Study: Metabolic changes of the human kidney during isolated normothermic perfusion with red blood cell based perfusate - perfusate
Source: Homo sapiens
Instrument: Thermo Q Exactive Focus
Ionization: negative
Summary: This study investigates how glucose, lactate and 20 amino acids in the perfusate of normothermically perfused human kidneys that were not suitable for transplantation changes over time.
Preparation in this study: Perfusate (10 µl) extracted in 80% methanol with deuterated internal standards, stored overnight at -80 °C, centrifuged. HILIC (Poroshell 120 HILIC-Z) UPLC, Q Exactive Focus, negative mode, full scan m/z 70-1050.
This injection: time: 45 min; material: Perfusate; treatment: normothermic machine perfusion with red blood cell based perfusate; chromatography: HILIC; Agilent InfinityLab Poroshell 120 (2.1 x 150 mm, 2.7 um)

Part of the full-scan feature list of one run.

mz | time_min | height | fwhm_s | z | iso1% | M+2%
414.980 | 12.14 | 1.6e5 | 13 | - | - | -
306.376 | 12.14 | 1.4e5 | 7 | - | - | -
168.050 | 12.14 | 6.2e4 | 4 | - | - | -
675.961 | 12.14 | 5.9e4 | 16 | - | - | -
209.031 | 12.14 | 4.9e4 | 4 | - | - | -
740.801 | 12.14 | 1.6e5 | 13 | - | - | -
351.102 | 12.14 | 4.7e4 | 3 | - | - | -
143.071 | 12.15 | 6.8e4 | 7 | - | - | -
430.298 | 12.15 | 4.4e4 | 10 | - | - | -
115.007 | 12.15 | 2.8e5 | 5 | - | - | -
759.780 | 12.15 | 3.4e4 | 4 | - | - | -
276.972 | 12.16 | 1.0e5 | 13 | - | - | -
350.744 | 12.16 | 7.2e4 | 2 | - | - | -
168.980 | 12.16 | 6.5e4 | 9 | - | - | -
140.011 | 12.17 | 2.3e5 | 8 | - | - | -
174.907 | 12.17 | 1.5e5 | 11 | - | - | -
671.799 | 12.17 | 5.3e4 | 12 | - | - | -
486.853 | 12.18 | 6.0e4 | 16 | - | - | -
157.087 | 12.18 | 5.5e4 | 3 | - | - | -
161.108 | 12.18 | 4.0e4 | 5 | - | - | -
85.999 | 12.18 | 3.9e4 | 16 | - | - | -
597.974 | 12.18 | 3.7e4 | 10 | - | - | -
274.931 | 12.19 | 2.1e5 | 15 | - | - | -
103.003 | 12.19 | 7.0e4 | 11 | - | - | -
452.936 | 12.19 | 4.7e4 | 13 | - | - | -
253.216 | 12.19 | 4.5e4 | 4 | - | - | -
445.794 | 12.19 | 3.9e4 | 3 | - | - | -
348.104 | 12.19 | 1.2e5 | 34 | - | - | -
176.183 | 12.19 | 5.1e4 | 2 | - | - | -
258.944 | 12.19 | 3.6e4 | 4 | - | - | -
499.998 | 12.20 | 3.2e5 | 15 | - | - | -
250.145 | 12.20 | 7.0e4 | 24 | - | - | -
214.916 | 12.20 | 1.9e5 | 16 | - | - | -
187.107 | 12.20 | 9.8e4 | 17 | - | - | -
162.982 | 12.20 | 7.2e4 | 27 | - | - | -
778.756 | 12.20 | 7.1e4 | 13 | - | - | -
125.900 | 12.20 | 5.2e4 | 4 | - | - | -
446.027 | 12.20 | 3.6e4 | 4 | - | - | -
315.975 | 12.20 | 3.5e4 | 4 | - | - | -
157.087 | 12.21 | 5.4e4 | 4 | - | - | -
160.968 | 12.21 | 4.7e4 | 5 | - | - | -
264.961 | 12.21 | 4.5e4 | 12 | - | - | -
145.050 | 12.21 | 3.9e4 | 16 | - | - | -
159.992 | 12.21 | 1.1e5 | 15 | - | - | -
164.011 | 12.21 | 8.1e4 | 16 | - | - | -
168.050 | 12.21 | 7.2e4 | 2 | - | - | -
111.947 | 12.21 | 5.7e4 | 23 | - | - | -
350.745 | 12.21 | 4.8e4 | 9 | - | - | -
287.082 | 12.22 | 2.1e5 | 29 | - | - | -
290.889 | 12.22 | 2.0e5 | 15 | - | - | -
428.830 | 12.22 | 1.9e5 | 11 | - | - | -
309.899 | 12.22 | 4.9e4 | 11 | - | - | -
224.096 | 12.22 | 4.8e4 | 5 | - | - | -
816.712 | 12.22 | 4.3e4 | 8 | - | - | -
213.916 | 12.22 | 2.0e5 | 14 | - | - | -
156.893 | 12.22 | 8.7e4 | 12 | - | - | -
410.845 | 12.22 | 5.1e4 | 8 | - | - | -
430.832 | 12.22 | 4.4e4 | 11 | - | - | -
212.829 | 12.22 | 3.9e4 | 8 | - | - | -
446.073 | 12.23 | 6.4e4 | 10 | - | - | -
151.039 | 12.23 | 3.7e4 | 7 | - | - | -
444.795 | 12.23 | 3.6e4 | 7 | - | - | -
389.880 | 12.23 | 1.5e5 | 16 | - | - | -
176.655 | 12.23 | 5.1e4 | 4 | - | - | -
116.959 | 12.24 | 8.3e4 | 13 | - | - | -
621.929 | 12.24 | 7.7e4 | 10 | - | - | -
481.987 | 12.24 | 6.9e4 | 10 | - | - | -
602.795 | 12.25 | 3.3e5 | 12 | - | - | -
194.946 | 12.25 | 1.3e5 | 12 | - | - | -
346.855 | 12.25 | 1.0e5 | 10 | - | - | -
604.794 | 12.25 | 6.4e4 | 12 | - | - | -
76.979 | 12.25 | 5.7e4 | 4 | - | - | -
159.893 | 12.25 | 4.2e4 | 3 | - | - | -
139.081 | 12.25 | 4.1e4 | 13 | - | - | -
252.892 | 12.25 | 3.7e4 | 3 | - | - | -
464.788 | 12.25 | 2.5e5 | 10 | - | - | -
408.866 | 12.25 | 1.3e5 | 9 | - | - | -
168.050 | 12.25 | 6.6e4 | 3 | - | - | -
256.966 | 12.25 | 4.7e4 | 7 | - | - | -
125.900 | 12.25 | 4.3e4 | 4 | - | - | -
350.747 | 12.25 | 3.9e4 | 6 | - | - | -
151.051 | 12.25 | 3.6e4 | 5 | - | - | -
678.705 | 12.25 | 3.4e4 | 9 | - | - | -
250.868 | 12.26 | 1.5e5 | 11 | - | - | -
312.868 | 12.26 | 1.2e5 | 11 | - | - | -
467.047 | 12.26 | 1.0e5 | 10 | - | - | -
342.316 | 12.26 | 7.3e4 | 5 | - | - | -
95.986 | 12.26 | 4.1e4 | 6 | - | - | -
119.976 | 12.26 | 4.0e4 | 7 | - | - | -
248.889 | 12.26 | 3.8e4 | 5 | - | - | -
143.035 | 12.26 | 3.6e4 | 6 | - | - | -
134.865 | 12.26 | 3.4e4 | 9 | - | - | -
640.751 | 12.26 | 1.1e5 | 8 | - | - | -
98.967 | 12.26 | 6.2e4 | 23 | - | - | -
466.787 | 12.26 | 6.1e4 | 6 | - | - | -
562.765 | 12.26 | 5.1e4 | 5 | - | - | -
75.009 | 12.26 | 3.4e4 | 9 | - | - | -
192.957 | 12.27 | 2.7e5 | 14 | - | - | -
160.949 | 12.27 | 1.6e5 | 13 | - | - | -
258.918 | 12.27 | 7.6e4 | 9 | - | - | -
455.080 | 12.27 | 6.6e4 | 7 | - | - | -
501.000 | 12.27 | 5.7e4 | 12 | - | - | -
290.934 | 12.27 | 4.6e4 | 10 | - | - | -
348.845 | 12.27 | 1.1e5 | 10 | - | - | -
139.994 | 12.27 | 7.9e4 | 11 | - | - | -
160.968 | 12.27 | 7.6e4 | 8 | - | - | -
168.050 | 12.27 | 6.7e4 | 2 | - | - | -
352.943 | 12.27 | 5.5e4 | 5 | - | - | -
174.899 | 12.28 | 9.9e4 | 8 | - | - | -
196.895 | 12.28 | 5.9e4 | 15 | - | - | -
296.873 | 12.28 | 5.2e4 | 11 | - | - | -
171.006 | 12.28 | 5.1e4 | 8 | - | - | -
482.032 | 12.28 | 4.6e4 | 8 | - | - | -
236.861 | 12.28 | 3.9e4 | 4 | - | - | -
114.980 | 12.29 | 3.1e5 | 14 | - | - | -
212.957 | 12.29 | 1.2e5 | 10 | - | - | -
172.958 | 12.29 | 7.3e4 | 10 | - | - | -
294.902 | 12.29 | 6.0e4 | 5 | - | - | -
139.975 | 12.29 | 1.4e5 | 13 | - | - | -
140.986 | 12.29 | 5.5e4 | 9 | - | - | -
312.887 | 12.30 | 3.4e5 | 11 | - | - | -
115.007 | 12.30 | 2.9e5 | 7 | - | - | -
501.995 | 12.30 | 6.0e4 | 12 | - | - | -
229.001 | 12.30 | 5.2e4 | 4 | - | - | -
272.879 | 12.30 | 4.6e4 | 7 | - | - | -
310.934 | 12.30 | 4.3e4 | 9 | - | - | -
212.996 | 12.30 | 4.0e4 | 2 | - | - | -
154.966 | 12.30 | 3.9e4 | 7 | - | - | -
384.055 | 12.30 | 2.0e5 | 13 | - | - | -
311.893 | 12.30 | 9.8e4 | 12 | - | - | -
287.397 | 12.30 | 6.1e4 | 16 | - | - | -
386.034 | 12.30 | 5.6e4 | 13 | - | - | -
123.989 | 12.30 | 3.8e4 | 11 | - | - | -
465.067 | 12.30 | 3.6e4 | 2 | - | - | -
445.079 | 12.31 | 7.3e4 | 14 | - | - | -
193.025 | 12.31 | 6.8e4 | 7 | - | - | -
184.994 | 12.31 | 5.1e4 | 3 | - | - | -
103.040 | 12.32 | 1.6e5 | 10 | - | - | -
96.977 | 12.32 | 4.1e4 | 4 | - | - | -
662.732 | 12.32 | 3.7e4 | 4 | - | - | -
79.957 | 12.32 | 3.6e4 | 4 | - | - | -
116.978 | 12.32 | 3.6e4 | 9 | - | - | -
140.971 | 12.32 | 6.7e4 | 2 | - | - | -
254.371 | 12.32 | 4.7e4 | 16 | - | - | -
311.168 | 12.32 | 4.0e4 | 4 | - | - | -
145.077 | 12.32 | 3.8e4 | 4 | - | - | -
258.944 | 12.32 | 3.7e4 | 7 | - | - | -
207.014 | 12.33 | 6.0e4 | 5 | - | - | -
202.035 | 12.33 | 5.2e4 | 2 | - | - | -
205.159 | 12.33 | 5.2e4 | 8 | - | - | -
176.655 | 12.33 | 4.3e4 | 3 | - | - | -
111.009 | 12.34 | 1.2e5 | 8 | - | - | -
157.044 | 12.34 | 6.4e4 | 3 | - | - | -
220.887 | 12.34 | 5.9e4 | 3 | - | - | -
344.319 | 12.34 | 4.8e4 | 8 | - | - | -
762.782 | 12.34 | 4.5e4 | 2 | - | - | -
156.012 | 12.34 | 4.2e4 | 9 | - | - | -
122.033 | 12.34 | 3.4e4 | 15 | - | - | -
209.030 | 12.35 | 9.1e4 | 5 | - | - | -
343.820 | 12.35 | 3.5e4 | 6 | - | - | -
586.822 | 12.35 | 2.5e5 | 6 | - | - | -
149.009 | 12.35 | 2.0e5 | 4 | - | - | -
296.894 | 12.35 | 1.5e5 | 7 | - | - | -
646.758 | 12.35 | 8.3e4 | 4 | - | - | -
624.776 | 12.35 | 8.0e4 | 4 | - | - | -
290.861 | 12.35 | 3.9e4 | 6 | - | - | -
448.814 | 12.36 | 3.2e5 | 6 | - | - | -
332.871 | 12.36 | 1.8e5 | 5 | - | - | -
163.024 | 12.36 | 1.1e5 | 4 | - | - | -
330.882 | 12.36 | 1.1e5 | 8 | - | - | -
194.029 | 12.36 | 8.6e4 | 6 | - | - | -
193.026 | 12.36 | 8.6e4 | 2 | - | - | -
392.892 | 12.36 | 2.0e5 | 7 | - | - | -
315.041 | 12.36 | 1.5e5 | 3 | - | - | -
205.035 | 12.36 | 1.5e5 | 4 | - | - | -
608.804 | 12.36 | 1.3e5 | 5 | - | - | -
374.906 | 12.36 | 1.3e5 | 10 | - | - | -
252.905 | 12.36 | 1.1e5 | 5 | - | - | -
180.952 | 12.36 | 1.1e5 | 8 | - | - | -
111.000 | 12.36 | 6.7e4 | 20 | - | - | -
189.077 | 12.36 | 6.5e4 | 5 | - | - | -
334.850 | 12.36 | 4.4e4 | 6 | - | - | -
190.035 | 12.37 | 8.2e4 | 3 | - | - | -
186.077 | 12.37 | 7.8e4 | 10 | - | - | -
280.900 | 12.37 | 7.6e4 | 7 | - | - | -
168.050 | 12.37 | 7.1e4 | 9 | - | - | -
158.046 | 12.37 | 6.9e4 | 7 | - | - | -
236.918 | 12.37 | 6.8e4 | 7 | - | - | -
582.001 | 12.37 | 6.0e4 | 3 | - | - | -
132.030 | 12.37 | 5.3e4 | 4 | - | - | -
214.939 | 12.37 | 4.8e4 | 4 | - | - | -
247.990 | 12.37 | 4.7e4 | 1 | - | - | -
605.956 | 12.37 | 4.1e4 | 8 | - | - | -
162.041 | 12.37 | 1.6e5 | 2 | - | - | -
134.865 | 12.37 | 6.5e4 | 4 | - | - | -
380.877 | 12.37 | 6.0e4 | 6 | - | - | -
659.986 | 12.37 | 5.7e4 | 4 | - | - | -
178.934 | 12.37 | 5.5e4 | 4 | - | - | -
314.889 | 12.37 | 5.4e4 | 3 | - | - | -
272.063 | 12.37 | 5.1e4 | 6 | - | - | -
276.949 | 12.37 | 3.6e4 | 4 | - | - | -
570.848 | 12.38 | 2.7e5 | 5 | - | - | -
234.894 | 12.38 | 2.4e5 | 6 | - | - | -
161.045 | 12.38 | 2.3e5 | 6 | - | - | -
530.817 | 12.38 | 9.8e4 | 5 | - | - | -
157.050 | 12.38 | 9.3e4 | 24 | - | - | -
474.895 | 12.38 | 8.2e4 | 5 | - | - | -
414.874 | 12.38 | 8.1e4 | 5 | - | - | -
135.030 | 12.38 | 7.7e4 | 3 | - | - | -
450.812 | 12.38 | 5.1e4 | 5 | - | - | -
668.740 | 12.38 | 4.6e4 | 5 | - | - | -
521.980 | 12.38 | 4.5e4 | 6 | - | - | -
274.916 | 12.38 | 1.8e5 | 11 | - | - | -
466.058 | 12.38 | 1.1e5 | 5 | - | - | -
370.060 | 12.38 | 9.1e4 | 9 | - | - | -
134.973 | 12.38 | 8.2e4 | 10 | - | - | -
454.822 | 12.38 | 7.8e4 | 7 | - | - | -
260.998 | 12.38 | 5.5e4 | 8 | - | - | -
338.950 | 12.38 | 3.9e4 | 4 | - | - | -
318.876 | 12.39 | 1.6e5 | 5 | - | - | -
204.913 | 12.39 | 1.3e5 | 7 | - | - | -
434.839 | 12.39 | 6.6e4 | 5 | - | - | -
123.902 | 12.39 | 1.0e5 | 29 | - | - | -
220.944 | 12.40 | 2.9e5 | 6 | - | - | -
274.887 | 12.40 | 2.4e5 | 6 | - | - | -
373.906 | 12.40 | 1.2e5 | 8 | - | - | -
377.922 | 12.40 | 7.6e4 | 7 | - | - | -
225.099 | 12.40 | 6.4e4 | 4 | - | - | -
254.897 | 12.40 | 5.5e4 | 5 | - | - | -
496.877 | 12.40 | 5.3e4 | 6 | - | - | -
135.045 | 12.40 | 4.6e4 | 11 | - | - | -
592.830 | 12.41 | 2.3e5 | 8 | - | - | -
652.766 | 12.41 | 1.3e5 | 7 | - | - | -
466.014 | 12.41 | 1.3e5 | 14 | - | - | -
336.970 | 12.41 | 1.1e5 | 7 | - | - | -
240.992 | 12.41 | 1.1e5 | 9 | - | - | -
424.853 | 12.41 | 1.1e5 | 4 | - | - | -
395.888 | 12.41 | 1.0e5 | 16 | - | - | -
396.888 | 12.41 | 1.0e5 | 19 | - | - | -
76.979 | 12.41 | 8.5e4 | 1 | - | - | -
340.858 | 12.41 | 8.4e4 | 6 | - | - | -
526.079 | 12.41 | 5.5e4 | 5 | - | - | -
224.096 | 12.41 | 5.3e4 | 12 | - | - | -
264.933 | 12.41 | 4.3e4 | 5 | - | - | -
174.893 | 12.41 | 3.0e5 | 5 | - | - | -
614.811 | 12.41 | 1.9e5 | 9 | - | - | -
378.898 | 12.41 | 1.7e5 | 5 | - | - | -
240.973 | 12.41 | 1.2e5 | 8 | - | - | -
630.785 | 12.41 | 8.9e4 | 7 | - | - | -
318.895 | 12.41 | 7.5e4 | 4 | - | - | -
402.859 | 12.41 | 4.2e4 | 3 | - | - | -
76.970 | 12.41 | 3.9e4 | 7 | - | - | -
154.062 | 12.42 | 3.3e5 | 25 | - | - | -
514.843 | 12.42 | 3.2e5 | 7 | - | - | -
286.916 | 12.42 | 9.9e4 | 7 | - | - | -
536.825 | 12.42 | 8.7e4 | 7 | - | - | -
400.880 | 12.42 | 8.3e4 | 5 | - | - | -
123.056 | 12.42 | 7.8e4 | 11 | - | - | -
132.868 | 12.42 | 7.6e4 | 20 | - | - | -
404.003 | 12.42 | 6.0e4 | 7 | - | - | -
274.960 | 12.42 | 4.8e4 | 6 | - | - | -
603.981 | 12.42 | 4.0e4 | 5 | - | - | -
480.904 | 12.42 | 2.2e5 | 10 | - | - | -
302.947 | 12.42 | 1.5e5 | 7 | - | - | -
420.882 | 12.42 | 1.1e5 | 8 | - | - | -
596.845 | 12.42 | 1.0e5 | 10 | - | - | -
361.992 | 12.42 | 5.9e4 | 5 | - | - | -
368.919 | 12.42 | 5.3e4 | 4 | - | - | -
364.903 | 12.42 | 4.5e4 | 3 | - | - | -
582.001 | 12.42 | 4.4e4 | 2 | - | - | -
253.217 | 12.42 | 4.3e4 | 4 | - | - | -
279.990 | 12.42 | 4.2e4 | 6 | - | - | -
91.031 | 12.42 | 4.1e4 | 2 | - | - | -
344.958 | 12.43 | 3.3e5 | 9 | 1 | 17 | -
459.926 | 12.43 | 3.6e4 | 3 | - | - | -
76.978 | 12.43 | 7.6e4 | 2 | - | - | -
378.916 | 12.43 | 7.1e4 | 8 | - | - | -
336.890 | 12.43 | 4.9e4 | 5 | - | - | -
306.902 | 12.44 | 2.0e5 | 11 | - | - | -
426.961 | 12.44 | 1.8e5 | 9 | - | - | -
540.924 | 12.44 | 1.2e5 | 7 | - | - | -
435.845 | 12.44 | 7.7e4 | 5 | - | - | -
232.915 | 12.44 | 6.1e4 | 10 | - | - | -
280.984 | 12.44 | 6.0e4 | 5 | - | - | -
485.026 | 12.44 | 6.0e4 | 8 | - | - | -
422.861 | 12.44 | 5.1e4 | 5 | - | - | -
227.101 | 12.44 | 3.4e4 | 4 | - | - | -
562.906 | 12.44 | 1.4e5 | 8 | - | - | -
322.994 | 12.44 | 7.5e4 | 9 | - | - | -
618.826 | 12.44 | 7.1e4 | 5 | - | - | -
119.070 | 12.44 | 5.3e4 | 15 | - | - | -
524.994 | 12.44 | 4.3e4 | 2 | - | - | -
442.992 | 12.45 | 1.8e5 | 12 | - | - | -
258.964 | 12.45 | 1.7e5 | 18 | - | - | -
356.889 | 12.45 | 1.0e5 | 9 | - | - | -
349.098 | 12.45 | 6.9e4 | 6 | - | - | -
542.832 | 12.45 | 6.5e4 | 3 | - | - | -
354.891 | 12.45 | 6.3e4 | 8 | - | - | -
418.892 | 12.45 | 4.4e4 | 5 | - | - | -
257.963 | 12.45 | 3.4e5 | 36 | - | - | -
194.410 | 12.45 | 5.9e4 | 3 | - | - | -
298.905 | 12.45 | 5.4e4 | 5 | - | - | -
658.774 | 12.47 | 9.3e4 | 9 | - | - | -
502.885 | 12.47 | 7.9e4 | 9 | - | - | -
322.000 | 12.47 | 1.1e5 | 9 | - | - | -
315.254 | 12.47 | 4.1e4 | 2 | - | - | -
508.964 | 12.48 | 9.3e4 | 12 | - | - | -
356.918 | 12.48 | 8.5e4 | 17 | - | - | -
248.057 | 12.48 | 6.6e4 | 9 | - | - | -
440.898 | 12.48 | 5.6e4 | 4 | - | - | -
254.371 | 12.48 | 4.1e4 | 2 | - | - | -
163.087 | 12.48 | 1.4e5 | 17 | - | - | -
196.864 | 12.48 | 9.6e4 | 10 | - | - | -
157.005 | 12.48 | 5.8e4 | 2 | - | - | -
585.884 | 12.48 | 4.7e4 | 2 | - | - | -
636.793 | 12.49 | 2.6e5 | 17 | - | - | -
195.905 | 12.49 | 2.0e5 | 20 | - | - | -
84.009 | 12.49 | 1.1e5 | 16 | - | - | -
123.026 | 12.49 | 1.0e5 | 24 | - | - | -
162.978 | 12.49 | 8.6e4 | 7 | - | - | -
119.000 | 12.49 | 5.6e4 | 23 | - | - | -
82.003 | 12.49 | 1.8e5 | 6 | - | - | -
157.087 | 12.49 | 8.2e4 | 13 | - | - | -
139.804 | 12.49 | 6.8e4 | 8 | - | - | -
192.911 | 12.50 | 8.5e4 | 16 | - | - | -
241.217 | 12.50 | 7.5e4 | 13 | - | - | -
590.967 | 12.50 | 7.4e4 | 10 | - | - | -
97.026 | 12.50 | 6.4e4 | 19 | - | - | -
703.949 | 12.50 | 5.5e4 | 4 | - | - | -
396.910 | 12.50 | 4.7e4 | 5 | - | - | -
346.928 | 12.50 | 1.8e5 | 16 | - | - | -
197.012 | 12.50 | 1.0e5 | 14 | - | - | -
644.907 | 12.50 | 9.5e4 | 6 | - | - | -
159.939 | 12.50 | 8.8e4 | 7 | - | - | -
250.144 | 12.50 | 5.6e4 | 2 | - | - | -
390.063 | 12.50 | 5.3e4 | 11 | - | - | -
584.887 | 12.50 | 5.2e4 | 2 | - | - | -
522.830 | 12.51 | 7.8e4 | 22 | - | - | -
137.036 | 12.51 | 7.6e4 | 12 | - | - | -
90.028 | 12.51 | 7.4e4 | 18 | - | - | -
186.077 | 12.51 | 6.2e4 | 3 | - | - | -
151.051 | 12.51 | 1.3e5 | 19 | - | - | -
147.066 | 12.51 | 1.1e5 | 24 | - | - | -
384.950 | 12.51 | 9.9e4 | 9 | - | - | -
141.904 | 12.51 | 8.1e4 | 9 | - | - | -
199.170 | 12.51 | 7.9e4 | 9 | - | - | -
226.028 | 12.51 | 6.9e4 | 4 | - | - | -
167.057 | 12.51 | 6.2e4 | 3 | - | - | -
347.903 | 12.51 | 6.0e4 | 4 | - | - | -
228.004 | 12.51 | 4.9e4 | 6 | - | - | -
248.986 | 12.52 | 2.5e5 | 33 | - | - | -
588.009 | 12.52 | 1.9e5 | 21 | - | - | -
492.890 | 12.52 | 1.5e5 | 7 | - | - | -
510.025 | 12.52 | 7.8e4 | 11 | - | - | -
260.998 | 12.52 | 7.5e4 | 3 | - | - | -
196.867 | 12.52 | 5.4e4 | 2 | - | - | -
361.992 | 12.52 | 4.7e4 | 2 | - | - | -
592.108 | 12.52 | 4.7e4 | 3 | - | - | -
304.877 | 12.52 | 3.9e4 | 3 | - | - | -
282.957 | 12.52 | 1.5e5 | 9 | - | - | -
548.911 | 12.52 | 9.5e4 | 10 | - | - | -
117.055 | 12.52 | 8.2e4 | 5 | - | - | -
272.883 | 12.52 | 7.4e4 | 3 | - | - | -
567.006 | 12.52 | 5.8e4 | 7 | - | - | -
265.147 | 12.52 | 4.8e4 | 3 | - | - | -
75.009 | 12.52 | 4.6e4 | 5 | - | - | -
362.923 | 12.53 | 2.8e5 | 24 | - | - | -
684.855 | 12.53 | 2.0e5 | 13 | - | - | -
260.975 | 12.53 | 1.9e5 | 18 | - | - | -
485.003 | 12.53 | 1.7e5 | 10 | - | - | -
614.089 | 12.53 | 1.4e5 | 10 | - | - | -
494.969 | 12.53 | 1.3e5 | 11 | - | - | -
428.931 | 12.53 | 1.2e5 | 3 | - | - | -
396.971 | 12.53 | 8.7e4 | 4 | - | - | -
444.926 | 12.53 | 6.9e4 | 5 | - | - | -
294.904 | 12.53 | 5.0e4 | 3 | - | - | -
143.991 | 12.53 | 2.9e5 | 16 | - | - | -
710.936 | 12.53 | 1.9e5 | 7 | - | - | -
553.011 | 12.53 | 1.9e5 | 11 | - | - | -
114.934 | 12.53 | 1.5e5 | 13 | - | - | -
407.948 | 12.53 | 1.5e5 | 11 | - | - | -
503.881 | 12.53 | 1.3e5 | 7 | - | - | -
171.139 | 12.53 | 1.3e5 | 3 | - | - | -
591.024 | 12.53 | 1.2e5 | 10 | - | - | -
718.794 | 12.53 | 1.0e5 | 17 | - | - | -
430.098 | 12.53 | 9.9e4 | 9 | - | - | -
670.010 | 12.53 | 9.8e4 | 11 | - | - | -
142.244 | 12.53 | 9.5e4 | 8 | - | - | -
410.887 | 12.53 | 9.3e4 | 10 | - | - | -
138.019 | 12.53 | 8.8e4 | 4 | - | - | -
419.928 | 12.53 | 8.7e4 | 12 | - | - | -
418.870 | 12.53 | 7.2e4 | 18 | - | - | -
245.015 | 12.53 | 6.8e4 | 5 | - | - | -
74.033 | 12.53 | 6.1e4 | 3 | - | - | -
224.165 | 12.53 | 5.9e4 | 5 | - | - | -
156.997 | 12.54 | 3.2e5 | 11 | - | - | -
438.848 | 12.54 | 3.1e5 | 23 | - | - | -
411.990 | 12.54 | 2.1e5 | 12 | - | - | -
128.004 | 12.54 | 1.8e5 | 10 | - | - | -
149.072 | 12.54 | 1.0e5 | 21 | - | - | -
